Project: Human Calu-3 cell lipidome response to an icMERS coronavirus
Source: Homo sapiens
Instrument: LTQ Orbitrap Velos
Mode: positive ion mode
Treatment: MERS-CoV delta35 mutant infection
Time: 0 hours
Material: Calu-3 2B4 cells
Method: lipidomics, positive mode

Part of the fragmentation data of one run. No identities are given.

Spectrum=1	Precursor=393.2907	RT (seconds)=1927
MZ;rel_int
351.3643;7
339.1875;6
274.0160;5
262.0967;5
169.0403;6
168.0369;12
151.0277;48
150.0266;100
149.0233;98
128.9538;8
123.1164;8
119.8476;5
112.9975;6
112.9051;4
103.0770;6

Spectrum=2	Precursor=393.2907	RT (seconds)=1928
MZ;rel_int
376.3170;37
375.3109;57
349.1805;6
335.4095;23
333.0671;13
327.3667;12
317.3562;5
308.9949;8
281.1699;100
280.1982;68
279.2061;16
265.2356;6
263.2053;20
262.2636;13
249.2988;5
169.0666;13
167.9695;9
166.9446;11
155.0007;5
151.0082;42
149.9358;57
148.9074;84
123.0291;6
115.1134;12
114.1301;22
113.0134;20
109.0722;5
72.0722;12

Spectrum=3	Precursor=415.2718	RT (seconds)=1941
MZ;rel_int
415.2721;100
303.1466;15
302.1444;25
301.1404;10
286.8974;1
256.2974;1
251.8905;1
229.1583;1
191.0206;1
190.0192;3
189.0158;4
172.0095;2
171.0049;3
128.9535;1

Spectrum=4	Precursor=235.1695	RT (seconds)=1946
MZ;rel_int
218.1496;9
217.1940;100
200.1457;4
199.1023;2
193.0702;67
180.1107;8
179.1854;35
177.1852;3
175.1022;4
165.0720;8
163.0600;4
157.0240;6
155.0804;3
154.1310;3
151.1643;2
149.1167;8
147.1143;6
139.0009;9
137.0878;3
135.1267;5
133.0954;2
128.9516;21
118.0041;2
109.0698;3

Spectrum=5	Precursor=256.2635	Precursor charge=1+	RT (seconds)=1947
MZ;rel_int
247.1723;10
240.1249;4
239.1458;100
221.2154;8
220.1842;22
215.0887;6
200.0277;12
198.1182;9
197.1408;7
192.2284;4
187.1404;9
186.1459;11
183.0275;6
164.1388;14
158.1853;9
156.1033;5
152.0256;6
138.0987;7
137.0955;4
123.9521;5
123.0283;7
121.1143;9
116.0169;4

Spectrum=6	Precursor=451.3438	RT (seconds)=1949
MZ;rel_int
434.3739;28
433.3095;100
415.3536;10
410.7455;6
409.9780;4
407.6992;9
406.6778;11
405.6812;6
394.0736;7
393.2743;12
392.4061;11
391.2885;24
369.2475;6
366.1530;4
364.1763;3
363.3154;7
337.3325;7
333.2412;24
332.2614;3
247.0365;4
237.2213;6
223.0266;14
207.0142;5
166.9357;5
155.0129;8
127.1542;3
119.0020;9
109.0013;4

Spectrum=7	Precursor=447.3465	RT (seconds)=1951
MZ;rel_int
438.7899;14
431.1490;79
430.2332;19
429.3332;65
426.0437;6
419.4746;10
412.3412;10
411.2898;12
388.1655;7
387.3900;16
385.2244;4
362.0186;8
347.2246;4
335.2091;13
333.0935;4
307.0597;34
289.8040;5
289.1857;100
287.9774;5
235.1482;6
221.1995;11
193.1209;5
179.0488;7
167.0042;5
148.9432;10
141.1227;83
99.0569;17
85.0836;14

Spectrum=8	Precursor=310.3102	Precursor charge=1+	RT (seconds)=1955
MZ;rel_int
310.3062;100
293.2888;10
292.3496;11
275.2654;8
268.2692;7
265.1430;3
254.2462;28
253.1632;4
251.0937;3
250.1624;4
240.2214;25
239.3035;4
237.2249;2
226.1895;22
225.0424;2
212.1742;21
198.1502;12
184.2248;9
170.0670;4
156.1585;3
142.1090;4
139.0885;3
125.0606;3
123.0478;2
97.1147;4
96.0158;2
81.0474;2
72.0670;2

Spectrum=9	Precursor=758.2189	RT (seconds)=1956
MZ;rel_int
429.0890;4
415.0358;10
359.0317;6
355.0703;9
341.0184;12
299.0620;9
281.0510;15
225.0417;3
221.0843;7
184.0733;100
149.0454;5
147.0647;2

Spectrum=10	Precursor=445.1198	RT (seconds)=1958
MZ;rel_int
429.0792;100
428.3564;13
427.1968;23
409.3632;2
399.3543;3
389.4680;4
387.8246;2
387.0087;6
385.1634;7
382.8057;2
371.3175;4
361.4063;2
360.0232;8
340.9772;3
307.2889;8
305.2953;4
253.1877;3
213.2063;2
148.9717;2

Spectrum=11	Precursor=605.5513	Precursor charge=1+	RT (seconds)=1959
MZ;rel_int
588.4608;25
587.5154;100
578.4883;8
573.4454;7
563.4972;8
561.7040;16
546.6986;11
545.5596;23
531.4808;9
529.3668;9
521.1982;10
520.0995;6
517.3205;10
515.5076;12
458.4561;6
417.8827;7
374.3923;7
340.3435;6
323.3837;5
321.3231;11
268.2196;6
267.1875;12
266.2079;16
265.3210;49
249.2214;5
247.2281;12
177.1379;6
151.0500;7

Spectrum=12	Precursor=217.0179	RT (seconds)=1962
MZ;rel_int
200.1085;2
199.1360;69
189.2150;4
183.1294;12
175.1795;7
173.0444;100
160.8340;5
158.1209;13
157.0892;46
155.0648;84
133.1441;5
129.9457;5
129.0204;5
115.0354;13
111.0719;13
108.8946;2
70.9465;2

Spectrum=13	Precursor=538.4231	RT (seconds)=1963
MZ;rel_int
538.4223;96
495.2817;9
477.2725;20
417.0383;5
299.0644;3
283.0469;5
282.0500;3
225.2687;2
184.0737;13
168.1087;2
167.9796;34
128.9539;3
104.1068;100

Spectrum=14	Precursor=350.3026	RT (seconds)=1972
MZ;rel_int
350.3057;100
320.2920;93
318.9165;5
241.1529;5
206.9792;5
200.2215;6
173.8927;4
170.8420;4
169.1722;5
128.9535;18
117.9689;5

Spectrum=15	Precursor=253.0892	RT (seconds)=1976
MZ;rel_int
236.1081;21
235.1529;100
225.0935;9
217.2078;22
211.8774;3
210.9229;49
209.9292;4
209.0876;3
207.0172;7
197.0716;8
196.1276;14
194.9984;34
194.0547;3
193.0629;57
179.0443;12
178.1104;8
176.9211;13
174.9496;5
168.9394;12
165.1343;6
150.9940;6
149.0940;3
137.1780;8
128.8593;14
123.0247;4
121.1245;5
111.0905;4
109.0045;3

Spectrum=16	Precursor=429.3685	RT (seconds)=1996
MZ;rel_int
412.3871;16
411.3606;33
409.4862;3
402.1451;11
397.4140;3
392.9978;3
388.1922;3
386.1022;3
385.2189;3
383.4645;3
373.3273;3
372.2024;3
371.1396;25
370.2437;11
369.3063;9
359.1505;10
345.0010;5
344.1428;9
342.0803;26
341.0738;100
339.9878;4
318.9586;76
317.2097;4
312.2063;3
311.3331;26
219.1897;3
209.0204;19
185.1866;2

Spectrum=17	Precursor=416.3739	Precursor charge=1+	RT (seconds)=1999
MZ;rel_int
399.3491;27
398.4045;20
381.0654;3
372.0587;2
371.3327;100
357.1974;6
356.0831;6
353.3079;2
331.3695;7
329.2544;3
297.3523;4
284.7557;4
273.2375;2
223.1565;4

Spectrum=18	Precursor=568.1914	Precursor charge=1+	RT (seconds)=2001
MZ;rel_int
560.1949;6
551.4814;12
550.5008;11
549.5161;10
533.4686;3
532.3691;3
531.3052;3
523.5468;9
519.1522;100
518.1987;4
511.1866;2
508.4003;5
507.5207;8
505.5134;4
490.1891;3
484.1740;3
483.4048;8
481.2237;3
380.2728;2
371.0838;49
341.2534;4
276.1930;3
220.1664;3

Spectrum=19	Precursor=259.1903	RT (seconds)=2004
MZ;rel_int
212.2537;83
144.1491;100
131.1525;74
98.0156;80

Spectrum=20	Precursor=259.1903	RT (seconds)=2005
MZ;rel_int
242.0394;13
241.2052;80
227.1755;6
225.1676;15
223.1813;13
217.9558;7
217.0448;31
216.0078;11
214.2739;7
213.2358;7
201.0867;3
199.1504;11
189.1491;21
185.0585;5
179.2232;10
176.8414;6
175.1591;35
170.8589;9
156.9875;14
149.0325;4
147.0346;100
138.9034;24
135.1458;18
129.0488;38
123.0148;4
107.0050;6

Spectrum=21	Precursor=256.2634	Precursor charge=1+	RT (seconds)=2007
MZ;rel_int
248.7173;17
240.2223;9
239.1356;96
238.1482;100
221.1856;24
220.2253;12
215.0732;21
214.0738;8
212.0998;14
211.1243;6
203.2472;11
201.2347;33
197.0940;14
196.0832;18
187.1441;10
186.1813;9
183.0637;9
181.1410;21
180.0143;11
169.1041;8
165.1152;8
163.8883;7
156.0481;9
153.0178;9
140.9512;7
136.0114;7
110.8978;6
71.0952;7

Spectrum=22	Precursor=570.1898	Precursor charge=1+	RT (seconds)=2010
MZ;rel_int
553.5274;45
552.5732;27
551.4328;5
547.5264;5
540.5449;6
538.9409;3
533.3976;3
527.3470;6
526.4163;4
524.5942;3
521.1216;100
518.2634;5
512.3524;4
509.3221;20
507.2312;4
494.8830;3
493.9243;7
487.7071;4
484.9332;7
468.8820;8
406.8619;3
399.2719;5
379.9702;7
373.1333;13
372.1750;3
371.2668;11
335.6933;4
239.0510;4

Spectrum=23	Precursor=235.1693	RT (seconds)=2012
MZ;rel_int
219.1422;7
218.0426;2
217.2113;100
205.9493;5
205.1575;3
201.0857;5
194.0838;10
193.0316;55
180.1562;4
179.1485;57
178.0869;4
177.1200;13
176.1532;2
175.1057;27
165.1901;12
161.1358;6
151.1249;3
149.1530;3
147.1000;6
139.1524;4
133.1465;3
129.0657;17
123.0252;4
119.1126;5
116.9463;3
113.1347;6

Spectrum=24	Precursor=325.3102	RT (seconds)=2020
MZ;rel_int
308.2353;39
307.3275;100
297.1394;5
290.3425;12
289.2768;50
283.3055;11
281.0799;7
267.1864;9
265.1557;12
252.2681;5
251.1711;6
241.2559;5
225.2307;5
219.2395;6
207.1245;8
205.1450;5
193.1922;8
149.1356;14
137.0880;5
135.1398;18
125.1004;9
123.0232;11
121.0894;11
111.1047;5
97.1071;6
95.0992;6
85.0332;7
83.0969;6

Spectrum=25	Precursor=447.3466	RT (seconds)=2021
MZ;rel_int
431.2669;63
429.4337;77
418.7833;5
415.7492;8
411.4717;7
404.1750;7
391.4442;8
389.0785;6
387.3569;8
385.0520;4
383.3767;5
363.3702;5
362.4372;6
361.0537;4
344.1069;5
343.2133;5
307.9159;4
307.2461;26
293.2460;6
289.1550;100
285.0702;6
271.1676;5
241.2118;8
205.1626;4
149.0170;11
141.1681;72
99.0956;23
85.0832;16

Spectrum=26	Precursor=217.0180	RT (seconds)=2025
MZ;rel_int
217.0167;21
199.0797;100
189.1583;9
175.0446;9
173.0561;48
161.1269;3
157.9422;5
157.0694;29
155.0906;56
133.0157;2
130.1071;7
128.9832;13
111.0602;7

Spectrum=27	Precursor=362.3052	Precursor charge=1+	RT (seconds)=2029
MZ;rel_int
362.3015;58
346.0595;12
345.3338;100
344.3449;22
328.2057;5
327.2490;5
320.2296;7
317.7669;5
316.3138;5
313.3149;4
305.0884;8
303.2021;6
285.2865;6
284.1885;5
281.0059;5
276.9612;5
276.1142;5
275.0681;4
261.3174;5
235.1309;7
229.1455;13
219.1181;8
203.1347;6
191.1459;4
171.1196;7
149.0831;8
145.0620;4
119.0281;4

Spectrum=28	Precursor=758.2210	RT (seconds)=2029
MZ;rel_int
658.5952;2
415.0386;6
359.0273;5
355.0701;4
344.9749;3
341.0183;11
326.9616;3
299.0616;9
285.0093;3
281.0508;14
225.0413;5
221.0841;5
184.0733;100
149.0453;8
147.0654;3

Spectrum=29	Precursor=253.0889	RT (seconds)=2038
MZ;rel_int
236.2040;13
235.1365;100
217.2154;34
211.9841;6
210.9494;100
207.1111;11
196.2266;25
195.1117;30
193.0099;32
183.0906;8
181.0422;4
177.0865;5
174.8797;18
169.1123;15
165.1901;7
157.0584;3
155.1295;8
153.0729;4
151.0566;12
141.1360;7
138.0987;8
137.1600;11
136.0959;5
128.9398;4
121.0629;5
115.0839;5
109.0737;3
59.0288;6

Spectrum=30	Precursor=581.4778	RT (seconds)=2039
MZ;rel_int
573.1483;11
565.2535;5
564.5275;16
563.4927;45
546.4608;6
545.6935;9
537.9186;5
524.4146;5
523.3814;14
522.3217;9
521.3828;17
519.0612;7
518.3075;6
510.2197;6
505.5802;6
496.9165;13
496.0029;14
493.2128;5
477.2804;7
470.3938;6
469.3910;100
462.3425;4
450.2966;6
379.1854;4
354.3994;6
197.0194;4
185.0379;10
149.0841;5

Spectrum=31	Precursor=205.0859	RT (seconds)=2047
MZ;rel_int
189.1149;46
187.9246;5
187.1823;49
175.1118;44
173.0872;9
164.0123;18
163.1363;100
161.9178;10
159.2046;22
152.0129;11
149.1079;86
146.9141;15
135.1060;88
133.0713;31
131.0938;11
123.1621;9
120.9307;5
109.0791;33
101.0874;9

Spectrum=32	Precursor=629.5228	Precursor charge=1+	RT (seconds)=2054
MZ;rel_int
629.5200;100
557.4767;1
543.4599;9
535.0471;1
517.3969;37
487.3968;2
475.3997;9
461.3331;3
437.7102;1
431.3365;22
389.3204;1
363.2770;2
329.3680;1
304.6690;1
294.9323;1
225.2252;1
211.7614;1
179.9420;1
152.9529;1
152.8405;1
147.9526;1
143.0190;1
128.9540;1
102.9540;1

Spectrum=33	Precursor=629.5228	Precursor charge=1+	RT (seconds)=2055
MZ;rel_int
614.6359;2
612.2689;3
611.4339;3
544.5167;6
543.4913;21
518.3994;34
517.4208;100
500.5412;2
487.5168;10
475.4147;9
461.4075;6
432.3194;6
431.3691;17
364.2733;3

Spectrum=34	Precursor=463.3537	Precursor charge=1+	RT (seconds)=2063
MZ;rel_int
446.4279;28
429.3919;32
413.2057;34
364.9662;27
349.0156;34
322.1625;28
317.1927;29
300.9156;35
298.7899;27
179.9170;29
128.9535;100
115.9229;30
102.9796;34
102.0721;30

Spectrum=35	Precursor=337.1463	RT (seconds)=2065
MZ;rel_int
319.2816;100
309.2025;6
306.2571;5
301.3037;12
295.2365;22
294.1891;7
279.0960;64
277.2259;10
267.1601;4
251.7213;6
249.2335;8
239.2220;4
208.1316;4
207.0479;7
201.2473;4
199.0127;4
193.0994;4
191.0882;7
179.1859;9
164.9275;7
161.1135;6
141.0872;3
139.0383;11
137.0659;8
124.9864;7
109.1002;11
99.1145;5
97.0549;3

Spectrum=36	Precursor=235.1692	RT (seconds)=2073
MZ;rel_int
218.0644;7
217.1821;100
207.1212;23
199.1176;9
194.0695;14
192.9828;87
191.2183;10
189.1813;15
179.9840;17
179.1234;67
177.1808;18
175.1180;21
163.0462;3
162.0176;5
153.0099;3
149.1204;7
146.9298;3
138.1288;9
137.1161;8
135.1162;5
128.9999;28
123.0328;13
121.1163;6
118.9190;5
113.0867;5
112.0226;3
109.0965;4
80.9202;3

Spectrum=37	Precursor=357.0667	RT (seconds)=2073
MZ;rel_int
357.0670;100
335.0084;3
287.0067;25
285.0104;6
276.8164;3
268.9951;12
213.8234;3
178.1378;3
128.9528;7

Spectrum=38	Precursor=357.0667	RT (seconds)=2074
MZ;rel_int
341.2478;15
340.2494;16
339.3792;100
328.3854;18
311.2766;10
298.0827;18
297.2263;46
287.0374;12
283.2516;30
270.7433;8
270.0452;23
268.9984;85
268.1334;19
267.1120;36
265.2132;13
261.3139;14
245.2537;24
241.1128;19
239.0433;18
231.2302;8
227.0957;20
217.1408;15
215.0591;13
197.1157;11
190.9945;10
177.1039;12
136.9165;11
97.0256;8

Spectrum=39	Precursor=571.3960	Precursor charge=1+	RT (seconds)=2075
MZ;rel_int
563.2347;78
554.4880;58
553.4081;100
549.5046;9
543.7346;6
541.7339;7
532.0164;16
528.0398;19
527.0374;27
520.8151;13
513.7803;9
513.0022;17
511.3969;12
509.2395;7
500.7502;7
494.3346;6
487.5922;10
486.9355;23
485.8101;17
451.4321;7
436.1953;7
431.4037;13
417.3963;6
399.4185;11
379.3815;7
343.1897;7
257.0740;11
244.9174;6

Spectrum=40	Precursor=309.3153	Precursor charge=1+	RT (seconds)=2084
MZ;rel_int
292.1837;19
291.2005;100
273.2993;27
270.9319;6
267.3091;6
266.2385;9
263.2953;8
253.0953;9
251.1114;20
249.1909;14
227.0738;7
224.9869;14
221.1365;13
211.1836;7
207.1838;14
195.0474;6
193.1505;14
179.1696;9
151.1213;12
149.1221;8
139.1100;7
123.0122;11
111.0990;26
109.1199;27
95.0268;30
83.0531;24
81.0081;25
71.0296;9

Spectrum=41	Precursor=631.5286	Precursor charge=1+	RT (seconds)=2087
MZ;rel_int
631.5284;100
616.5052;1
559.4865;1
558.4809;1
557.4594;1
545.4677;6
544.4632;4
543.4564;1
519.4027;20
518.3999;17
517.3975;3
501.4092;1
489.4037;2
488.4030;1
477.4044;4
476.4019;6
475.3992;2
463.3387;1
462.3371;2
461.3383;1
445.3455;1
433.3423;7
432.3395;11
431.3365;4
365.2841;1
364.2789;1
363.2722;1
140.1078;1

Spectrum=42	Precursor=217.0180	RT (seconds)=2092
MZ;rel_int
199.7774;4
199.0987;100
182.1043;3
176.0943;4
175.1403;3
173.0880;89
159.1332;10
157.9965;11
157.1087;41
155.1741;59
147.0271;2
137.1693;2
134.9966;3
133.0263;5
129.8520;3
128.9222;10
117.0413;3
95.0463;6

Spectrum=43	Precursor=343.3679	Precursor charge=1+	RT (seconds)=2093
MZ;rel_int
325.3690;100
307.1335;12
300.8003;16
285.0945;11
283.2370;28
279.1935;7
276.7743;7
260.7920;7
259.2029;12
255.2232;17
247.2867;9
243.2182;9
240.2524;15
231.1747;6
228.0943;14
211.1506;13
206.1581;5
204.8451;5
204.0252;6
203.1527;16
188.7758;9
184.9400;6
177.1693;15
163.1082;11
159.1263;11
135.0331;6
111.0422;6
105.1093;5

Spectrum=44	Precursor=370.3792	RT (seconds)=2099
MZ;rel_int
353.0446;5
352.3573;51
343.8281;3
341.8928;4
329.0071;11
323.3305;7
310.9982;5
310.3134;4
231.8236;3
199.2471;3
195.0359;100
132.9897;3
128.9534;9
123.1155;3
116.9679;8
111.1161;4
109.1014;5
107.1029;2
97.1009;5
95.0853;3

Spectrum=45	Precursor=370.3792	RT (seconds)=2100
MZ;rel_int
356.2808;3
355.0492;53
353.2850;36
352.3295;100
335.3799;7
334.3042;21
329.0612;8
325.3077;4
324.3296;4
319.7953;3
311.2587;3
296.2328;3
286.0497;3
285.0744;5
283.1091;4
282.1884;3
268.0949;2
253.2198;2
227.2008;2
211.0468;3
195.0220;4
137.0541;3
124.0692;3
123.0019;3
106.9337;2
106.0629;3
94.8905;3

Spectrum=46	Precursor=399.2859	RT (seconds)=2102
MZ;rel_int
399.2806;60
391.2505;2
382.3415;3
381.2402;51
364.3650;3
363.2597;2
354.4353;3
343.3056;3
341.1066;3
340.2511;5
339.1608;9
337.3928;3
325.2368;4
317.0365;4
313.9071;5
309.3191;3
303.1833;2
299.1064;100
289.2056;4
285.3176;2
273.0862;5
267.1269;2
255.0994;21
247.1980;4
233.0755;3
199.0815;7
190.9312;3
172.9909;2

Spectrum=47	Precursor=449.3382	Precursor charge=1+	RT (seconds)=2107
MZ;rel_int
443.3252;6
438.3246;5
433.1250;9
432.2651;20
431.3416;100
413.3605;4
407.3846;7
405.8818;11
393.1938;5
392.0704;5
391.1923;7
390.4645;5
389.2871;27
384.8035;5
379.3571;4
375.3444;7
364.9830;5
327.2986;4
306.1178;3
291.2263;5
289.3022;6
281.1454;6
207.1791;5
141.0372;5
133.0981;4
125.1432;5
123.0068;9
95.0960;4

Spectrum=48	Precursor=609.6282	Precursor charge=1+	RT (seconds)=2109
MZ;rel_int
500.0647;6
400.9816;11
397.9669;6
376.0211;6
366.2561;7
355.0697;100
318.2004;7
299.0608;13
298.0174;8
288.0584;7
285.0095;20
281.0523;22
240.2384;7
221.0845;29
156.8776;6
149.0452;14
135.9883;6
128.9539;16

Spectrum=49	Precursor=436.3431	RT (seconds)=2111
MZ;rel_int
426.7343;3
419.3465;13
418.3293;19
394.1112;2
391.3170;100
390.3907;6
376.3505;4
350.9786;5
325.0605;3
322.9924;3
148.9708;3

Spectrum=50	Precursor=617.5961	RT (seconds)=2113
MZ;rel_int
609.3926;15
608.7444;18
601.5799;16
600.6564;33
599.4705;100
585.9138;14
582.5824;21
559.2685;17
558.6243;13
557.4042;32
555.3517;12
541.7517;10
533.4510;21
532.5444;13
529.6691;9
513.5682;15
511.5165;15
506.4328;16
505.4976;14
502.3309;18
495.9572;19
490.3988;11
417.4132;8
403.3515;13
351.1692;8
347.2774;8
291.0943;9
195.1675;10

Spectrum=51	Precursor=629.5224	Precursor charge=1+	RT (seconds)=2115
MZ;rel_int
629.5223;100
615.5016;3
558.4821;2
557.4768;3
544.4651;16
543.4634;6
518.4002;69
517.3975;31
501.4068;2
488.4028;4
487.4025;2
476.4026;13
475.3994;13
462.3375;4
461.3353;3
432.3398;26
431.3365;24
364.2804;3
363.2735;3
